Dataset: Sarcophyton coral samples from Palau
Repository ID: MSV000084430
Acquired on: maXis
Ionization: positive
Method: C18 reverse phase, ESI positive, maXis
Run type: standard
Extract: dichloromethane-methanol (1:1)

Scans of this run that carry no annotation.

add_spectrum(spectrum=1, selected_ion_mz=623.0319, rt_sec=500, mass_to_charge=[289.933,331.944,333.941,351.952,393.964,395.960,413.970,415.968,455.983,457.979,475.990,477.985,540.004,541.009,558.015,623.032], intensity=[49,78,40,70,171,38,104,104,160,48,165,324,805,110,239,1000])

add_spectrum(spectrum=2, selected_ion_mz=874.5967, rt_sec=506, mass_to_charge=[71.056,85.072,155.158,184.055,207.982,208.983,667.600,668.607,685.613,686.619,687.622,689.584,787.565,818.630,871.587,872.585,872.657,874.595], intensity=[58,117,59,167,1000,84,334,101,143,338,104,160,130,60,62,92,86,418])

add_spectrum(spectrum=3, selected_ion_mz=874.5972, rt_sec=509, mass_to_charge=[120.942,127.124,184.055,207.981,359.285,667.606,668.607,669.607,685.613,686.615,687.622,689.577,741.542,787.561,788.559,872.566,872.647,874.599], intensity=[108,75,235,1000,110,329,217,85,187,306,191,154,77,142,73,124,87,526])

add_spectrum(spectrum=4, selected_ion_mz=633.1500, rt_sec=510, mass_to_charge=[135.056,163.055,184.053,224.044,286.996,299.051,300.057,313.265,316.199,339.185,355.059,356.062,357.062,372.092,373.085,431.078,631.384,633.149], intensity=[6,7,7,8,15,9,10,9,8,7,14,7,27,6,8,8,6,1000])

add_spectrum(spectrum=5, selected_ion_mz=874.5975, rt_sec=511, mass_to_charge=[85.072,104.082,146.963,184.056,207.982,208.990,359.288,667.601,669.608,685.607,686.615,687.620,689.591,787.562,871.631,872.573,872.609,874.597], intensity=[98,54,64,278,1000,57,89,300,63,99,357,95,77,174,65,59,60,449])

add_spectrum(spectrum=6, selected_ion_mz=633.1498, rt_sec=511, mass_to_charge=[91.027,95.058,135.094,161.076,163.052,175.091,184.057,186.122,243.162,279.162,297.172,301.046,317.199,357.065,630.427,631.398,631.439,633.149], intensity=[29,25,21,26,31,44,32,28,21,26,25,22,32,30,26,28,39,1000])

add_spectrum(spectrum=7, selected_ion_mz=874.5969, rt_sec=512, mass_to_charge=[85.073,120.941,184.055,207.982,359.282,360.298,667.604,668.609,669.610,685.623,686.616,687.627,689.588,787.569,788.565,871.567,872.573,874.596], intensity=[62,70,157,1000,60,54,263,143,46,114,267,100,73,97,70,58,77,459])

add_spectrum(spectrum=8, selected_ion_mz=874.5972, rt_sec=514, mass_to_charge=[85.071,120.941,184.055,207.982,667.603,668.608,685.614,686.616,687.611,689.582,787.563,788.570,818.603,871.570,871.628,872.585,872.660,874.597], intensity=[60,96,151,1000,298,77,173,248,94,94,123,83,69,52,41,58,50,518])

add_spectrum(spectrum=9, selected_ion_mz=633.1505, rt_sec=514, mass_to_charge=[80.011,119.060,133.079,147.095,151.091,175.089,184.871,193.101,201.112,203.122,313.260,315.186,433.235,630.430,631.390,631.431,631.476,633.149], intensity=[89,48,57,79,56,61,45,46,56,45,59,68,51,75,50,65,54,1000])

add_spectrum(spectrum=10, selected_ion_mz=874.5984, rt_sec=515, mass_to_charge=[85.073,104.083,120.943,184.055,207.982,208.987,359.286,667.607,668.599,685.611,686.619,689.576,690.588,787.562,871.632,872.572,872.656,874.596], intensity=[106,66,75,117,1000,47,52,234,109,76,207,78,50,90,50,70,49,358])

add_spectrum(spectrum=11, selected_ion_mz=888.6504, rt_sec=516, mass_to_charge=[104.080,184.056,207.982,305.971,482.355,483.356,502.488,510.387,511.392,519.490,520.505,521.506,701.612,702.616,703.616,717.535,886.627,888.648], intensity=[438,388,78,86,354,87,76,202,78,81,121,59,356,78,58,62,80,1000])

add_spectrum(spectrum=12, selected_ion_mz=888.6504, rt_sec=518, mass_to_charge=[104.081,184.055,207.982,305.970,375.283,482.357,510.387,511.390,520.506,544.318,701.608,702.612,717.539,870.638,871.637,885.705,886.620,888.650], intensity=[664,432,93,75,73,384,318,81,148,78,407,147,67,68,70,63,135,1000])

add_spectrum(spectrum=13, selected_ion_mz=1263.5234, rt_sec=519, mass_to_charge=[161.000,641.408,1263.519], intensity=[10,10,1000])

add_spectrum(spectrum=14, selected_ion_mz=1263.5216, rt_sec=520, mass_to_charge=[257.189,664.617,766.592,790.586,818.608,1263.517], intensity=[26,25,25,37,37,1000])

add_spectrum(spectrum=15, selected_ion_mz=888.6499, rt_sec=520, mass_to_charge=[104.081,184.055,368.043,375.284,482.357,483.355,510.385,511.392,518.487,520.500,572.349,683.599,701.605,702.615,719.616,885.711,886.624,888.651], intensity=[435,591,68,87,273,113,323,117,76,64,84,80,324,147,64,90,111,1000])

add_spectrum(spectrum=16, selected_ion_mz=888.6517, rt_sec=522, mass_to_charge=[104.081,184.054,207.982,305.970,375.277,482.358,500.493,510.389,511.389,518.490,520.505,521.509,701.605,702.613,871.635,885.707,886.631,888.651], intensity=[394,298,80,58,69,267,59,329,60,91,183,60,270,149,80,68,93,1000])

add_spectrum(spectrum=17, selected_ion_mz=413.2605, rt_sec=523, mass_to_charge=[90.950,119.060,158.091,182.977,188.999,189.997,301.130,302.136,303.131,411.218,413.259], intensity=[53,37,30,34,195,43,481,73,33,38,1000])

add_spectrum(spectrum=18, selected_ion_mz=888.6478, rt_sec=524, mass_to_charge=[104.081,184.056,207.986,413.261,482.357,510.391,511.390,518.487,520.507,572.349,683.599,701.610,702.606,717.540,870.647,871.644,886.623,888.650], intensity=[557,369,86,223,215,203,73,85,78,81,74,254,180,64,89,96,127,1000])

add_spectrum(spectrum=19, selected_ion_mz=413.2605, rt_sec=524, mass_to_charge=[80.920,119.062,147.095,170.986,184.052,188.997,214.967,301.132,302.133,303.135,352.098,355.177,413.260], intensity=[21,41,22,127,26,385,22,607,140,29,25,36,1000])

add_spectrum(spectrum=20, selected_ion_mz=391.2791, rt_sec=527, mass_to_charge=[149.002,150.006,170.087,175.095,184.870,185.871,186.872,331.178,389.186,389.252], intensity=[1000,92,38,47,195,38,47,58,230,68])

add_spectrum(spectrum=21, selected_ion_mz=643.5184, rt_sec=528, mass_to_charge=[262.240,263.242,264.254,280.252,325.203,339.184,340.186,500.479,501.484,502.494,518.490,519.495,520.502,521.509,522.524,625.502,640.412,641.415], intensity=[459,82,144,156,106,297,51,783,320,181,1000,386,322,60,133,80,74,415])

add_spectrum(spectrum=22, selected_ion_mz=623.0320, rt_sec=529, mass_to_charge=[269.923,289.932,331.945,351.951,353.949,373.957,393.965,413.970,415.967,455.984,457.979,475.990,477.986,478.982,540.004,541.009,558.016,623.032], intensity=[36,58,73,62,35,43,177,108,108,145,53,165,276,35,768,92,261,1000])

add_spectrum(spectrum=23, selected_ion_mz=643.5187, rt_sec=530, mass_to_charge=[126.007,262.239,263.243,264.253,280.254,281.255,325.207,339.185,500.480,501.483,502.497,518.491,519.493,520.505,521.514,522.522,640.408,641.420], intensity=[72,673,125,99,246,104,151,151,835,344,302,1000,235,280,124,189,80,204])

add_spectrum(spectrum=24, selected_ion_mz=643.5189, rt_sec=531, mass_to_charge=[109.075,184.873,262.239,263.241,264.254,280.250,281.257,325.202,339.185,500.481,501.484,502.497,503.495,518.492,519.493,520.504,522.529,641.423], intensity=[61,79,625,194,152,389,97,80,138,968,376,224,74,1000,398,264,114,178])

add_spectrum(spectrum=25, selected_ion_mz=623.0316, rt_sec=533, mass_to_charge=[289.932,291.928,329.951,331.946,351.951,353.948,393.963,413.973,415.966,455.983,457.978,475.990,477.986,540.004,541.008,558.015,623.032], intensity=[42,39,36,99,66,39,162,111,108,169,51,187,301,829,91,265,1000])

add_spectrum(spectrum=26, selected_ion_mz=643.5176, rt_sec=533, mass_to_charge=[109.074,133.077,262.240,263.243,264.256,280.251,281.252,339.184,500.478,501.483,502.492,503.498,518.491,519.493,520.502,521.507,522.523,641.416], intensity=[49,48,672,110,57,198,54,50,957,429,201,74,1000,339,178,56,115,103])

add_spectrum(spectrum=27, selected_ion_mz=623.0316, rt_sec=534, mass_to_charge=[289.933,290.916,331.944,351.952,393.964,413.970,415.966,455.984,457.981,475.991,477.985,478.984,540.004,541.005,558.016,559.017,623.031], intensity=[55,45,101,79,187,115,104,164,39,165,319,38,845,67,265,40,1000])

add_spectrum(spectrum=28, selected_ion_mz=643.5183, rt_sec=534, mass_to_charge=[95.058,119.062,133.079,256.251,262.240,263.242,264.253,280.251,281.251,334.299,500.479,501.483,502.494,518.489,519.493,520.501,522.518,641.416], intensity=[38,38,42,46,716,135,118,274,68,40,999,336,130,1000,338,170,38,73])

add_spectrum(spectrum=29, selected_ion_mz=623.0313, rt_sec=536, mass_to_charge=[287.937,289.931,331.944,351.951,353.947,393.965,395.960,413.971,415.966,455.982,457.978,475.990,477.985,478.987,540.005,541.005,558.016,623.031], intensity=[40,63,84,72,42,166,40,115,99,167,55,183,292,42,839,91,263,1000])

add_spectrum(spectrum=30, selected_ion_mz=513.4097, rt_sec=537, mass_to_charge=[80.918,184.869,185.872,204.042,256.245,283.250,329.253,346.782,511.294,511.382,513.412], intensity=[77,147,57,61,58,74,52,65,89,59,1000])

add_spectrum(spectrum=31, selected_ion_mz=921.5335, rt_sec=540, mass_to_charge=[593.191,625.223,626.226,627.220,628.220,639.278,642.224,643.231,644.234,645.228,903.525,904.518,905.532,917.683,918.589,918.682,919.574,921.536], intensity=[72,1000,427,345,131,71,111,388,140,93,95,87,69,72,100,70,77,76])

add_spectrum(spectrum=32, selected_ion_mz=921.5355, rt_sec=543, mass_to_charge=[305.971,580.271,625.221,626.225,627.221,628.222,639.279,640.281,642.226,643.232,644.235,645.232,905.532,917.584,917.675,918.587,919.576,921.544], intensity=[71,72,1000,420,279,142,86,90,91,387,157,175,80,67,69,160,88,109])

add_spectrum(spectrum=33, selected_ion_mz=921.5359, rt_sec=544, mass_to_charge=[625.222,626.223,627.220,628.221,639.280,642.222,643.234,644.233,645.233,886.562,903.524,904.531,917.586,917.680,918.586,918.696,919.581,921.541], intensity=[1000,446,340,100,104,93,370,157,125,78,90,81,111,81,113,73,74,93])

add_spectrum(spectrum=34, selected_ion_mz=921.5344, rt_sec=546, mass_to_charge=[305.969,625.220,626.223,627.221,628.223,639.277,640.280,642.224,643.234,644.229,645.228,903.527,904.526,917.585,917.682,918.578,919.582,921.538], intensity=[107,1000,295,391,99,71,61,117,390,124,128,115,72,65,91,109,83,121])

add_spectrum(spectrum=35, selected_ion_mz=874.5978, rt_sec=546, mass_to_charge=[85.072,120.943,184.054,207.982,284.799,359.290,667.600,668.608,669.614,685.615,686.611,689.594,690.591,785.547,787.568,788.566,872.583,874.594], intensity=[49,83,59,1000,68,46,267,137,62,86,209,78,56,52,111,78,81,430])

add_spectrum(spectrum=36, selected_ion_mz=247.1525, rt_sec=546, mass_to_charge=[107.036,124.062,125.063,148.065,149.068,165.093,189.096,212.864], intensity=[42,1000,51,105,44,204,54,47])

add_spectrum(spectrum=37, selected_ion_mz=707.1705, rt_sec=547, mass_to_charge=[184.871,200.938,223.045,225.038,227.023,284.801,285.991,286.996,299.056,314.298,355.063,356.056,357.058,361.020,373.094,431.078,705.424,707.171], intensity=[15,8,8,8,8,8,8,13,16,9,27,13,23,13,8,12,15,1000])

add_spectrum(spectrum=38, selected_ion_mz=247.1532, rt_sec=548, mass_to_charge=[83.032,107.036,124.063,125.064,148.065,165.093,213.862], intensity=[45,94,1000,75,310,134,60])

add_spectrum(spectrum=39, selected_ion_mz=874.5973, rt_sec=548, mass_to_charge=[120.942,184.056,207.982,446.320,665.590,667.601,668.604,685.620,686.615,687.625,689.584,690.600,708.173,787.567,788.576,872.586,872.661,874.595], intensity=[73,86,1000,46,51,268,138,92,143,45,54,61,48,133,69,135,59,398])

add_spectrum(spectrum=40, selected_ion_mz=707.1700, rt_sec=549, mass_to_charge=[184.056,200.936,243.195,273.248,284.806,315.186,339.189,355.215,357.062,359.021,373.187,607.382,703.499,704.413,704.472,705.396,705.441,707.171], intensity=[26,18,18,17,16,19,23,15,25,15,27,15,16,20,18,18,21,1000])

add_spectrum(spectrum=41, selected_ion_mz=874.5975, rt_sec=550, mass_to_charge=[85.071,184.057,207.982,359.286,665.584,667.603,668.609,685.611,686.617,687.569,687.622,689.583,690.591,787.559,819.619,872.589,872.636,874.597], intensity=[36,115,1000,46,35,207,106,68,143,44,63,85,70,128,38,65,57,357])

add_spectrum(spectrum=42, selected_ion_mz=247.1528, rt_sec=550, mass_to_charge=[66.002,83.030,107.034,124.063,135.950,137.947,148.065,165.092,189.098,204.140], intensity=[65,52,126,1000,86,53,245,80,73,58])

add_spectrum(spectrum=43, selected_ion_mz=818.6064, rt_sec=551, mass_to_charge=[71.056,86.067,146.961,184.056,185.059,613.551,614.558,633.519,635.537,636.542,757.513,758.516,759.531,760.534,761.532,762.544,816.600,818.611], intensity=[70,171,324,858,70,225,108,71,417,159,147,118,1000,604,95,87,147,835])

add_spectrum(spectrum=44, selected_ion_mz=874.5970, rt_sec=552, mass_to_charge=[120.943,184.056,207.982,208.989,667.602,668.607,669.608,685.609,686.618,689.587,690.581,759.530,787.557,788.569,818.613,872.590,872.664,874.597], intensity=[80,47,1000,52,239,147,73,142,183,75,44,57,115,92,66,78,44,495])

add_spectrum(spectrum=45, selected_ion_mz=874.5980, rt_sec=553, mass_to_charge=[99.089,120.941,127.122,184.054,207.981,208.983,667.605,668.602,685.615,686.614,687.621,689.584,759.543,787.562,818.609,871.557,872.585,874.596], intensity=[54,79,54,51,1000,49,278,127,123,150,83,97,56,112,64,54,109,375])

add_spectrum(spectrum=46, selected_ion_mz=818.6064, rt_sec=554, mass_to_charge=[85.073,86.068,146.960,184.055,613.559,614.559,633.514,635.537,636.544,637.542,757.518,758.520,759.531,760.536,761.539,815.622,816.587,818.609], intensity=[51,49,272,544,149,74,42,256,187,61,132,42,1000,410,160,45,81,654])

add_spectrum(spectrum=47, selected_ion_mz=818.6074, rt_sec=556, mass_to_charge=[86.068,146.960,184.056,613.557,614.561,633.519,635.536,636.539,757.516,758.518,759.534,760.537,761.537,762.550,815.550,816.593,816.680,818.605], intensity=[78,334,507,184,63,52,329,147,106,34,1000,477,136,35,48,85,30,736])

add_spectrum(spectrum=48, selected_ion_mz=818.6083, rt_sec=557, mass_to_charge=[85.073,86.069,146.959,155.160,164.972,184.055,613.552,614.556,635.538,636.544,637.545,757.517,758.520,759.533,760.534,761.542,816.583,818.607], intensity=[53,54,202,36,65,479,123,80,323,143,43,82,54,1000,481,147,63,701])

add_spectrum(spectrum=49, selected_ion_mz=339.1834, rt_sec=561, mass_to_charge=[69.040,71.023,102.060,116.082,123.056,128.083,163.130,184.868,197.058,205.988,296.318,321.313,339.186], intensity=[444,333,465,677,333,404,349,374,353,349,1000,419,490])

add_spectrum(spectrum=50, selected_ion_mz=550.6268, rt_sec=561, mass_to_charge=[90.952,123.016,163.055,184.869,187.127,282.274,286.013,296.317,297.315,298.334,319.221,323.147,534.593,548.354,548.608,550.628], intensity=[13,13,12,31,16,12,15,61,16,27,12,13,19,14,11,1000])

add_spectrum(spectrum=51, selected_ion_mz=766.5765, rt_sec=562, mass_to_charge=[86.068,146.960,184.055,185.058,321.305,361.266,561.531,583.501,707.500,708.505,709.515,710.515,766.573], intensity=[37,37,1000,51,178,52,45,55,170,76,102,35,124])

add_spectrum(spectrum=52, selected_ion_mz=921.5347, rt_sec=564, mass_to_charge=[305.969,306.972,593.196,607.250,625.221,626.224,627.221,628.222,642.222,643.230,644.232,645.235,903.521,904.527,917.577,918.541,919.541,921.544], intensity=[207,69,95,68,1000,495,356,120,110,416,156,149,112,66,64,98,96,79])

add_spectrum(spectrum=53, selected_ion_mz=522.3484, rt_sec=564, mass_to_charge=[90.947,184.873,190.881,191.090,211.016,249.136,264.258,284.797,309.095,310.097,311.105,355.177,365.168,366.159,501.476,502.499,520.372,520.408], intensity=[361,498,338,475,320,365,489,466,612,434,370,931,384,1000,607,397,342,338])

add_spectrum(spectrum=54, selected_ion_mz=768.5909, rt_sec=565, mass_to_charge=[86.067,146.961,184.055,185.057,321.305,322.308,361.263,561.527,707.501,708.504,709.510,710.516,766.574,768.593], intensity=[38,75,1000,52,118,42,61,32,106,55,45,33,88,66])

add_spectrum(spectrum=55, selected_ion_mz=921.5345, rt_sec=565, mass_to_charge=[305.971,593.195,625.220,626.224,627.219,628.224,639.282,642.226,643.233,644.233,645.232,886.557,903.524,904.524,917.583,918.547,919.543,921.536], intensity=[185,81,1000,383,372,108,75,97,420,160,123,61,92,64,67,105,85,108])

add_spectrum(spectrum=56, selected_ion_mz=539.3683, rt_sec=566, mass_to_charge=[184.871,189.110,253.028,264.255,282.269,283.272,299.192,299.296,309.095,317.202,339.182,365.162,366.163,499.272,500.273,536.611,537.257,539.369], intensity=[97,105,244,148,364,130,83,108,188,335,171,431,93,1000,387,244,81,215])

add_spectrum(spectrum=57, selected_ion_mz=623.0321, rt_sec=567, mass_to_charge=[289.932,290.916,331.944,351.951,393.963,413.971,415.967,455.984,457.979,475.989,477.986,478.984,540.005,541.008,558.016,623.032], intensity=[56,41,95,76,154,126,94,142,47,179,299,46,812,83,251,1000])

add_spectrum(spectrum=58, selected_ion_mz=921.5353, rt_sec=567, mass_to_charge=[305.970,583.214,593.194,625.221,626.225,627.221,628.223,642.225,643.234,644.235,645.228,903.523,904.525,905.525,918.541,918.578,919.558,921.533], intensity=[156,51,78,1000,373,375,86,78,392,179,133,116,55,59,87,76,66,123])

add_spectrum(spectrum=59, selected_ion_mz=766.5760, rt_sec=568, mass_to_charge=[86.067,146.960,184.055,185.058,284.804,321.305,322.313,361.266,383.357,406.305,561.525,583.505,707.496,708.502,709.508,710.527,763.525,766.576], intensity=[51,256,1000,61,71,288,77,94,52,64,151,50,325,136,117,47,63,227])

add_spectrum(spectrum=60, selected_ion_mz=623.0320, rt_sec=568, mass_to_charge=[289.930,331.945,351.952,353.947,393.964,413.971,415.967,455.983,457.980,475.990,477.986,540.004,541.008,558.015,623.032], intensity=[53,93,63,42,159,94,97,158,40,148,282,776,88,275,1000])
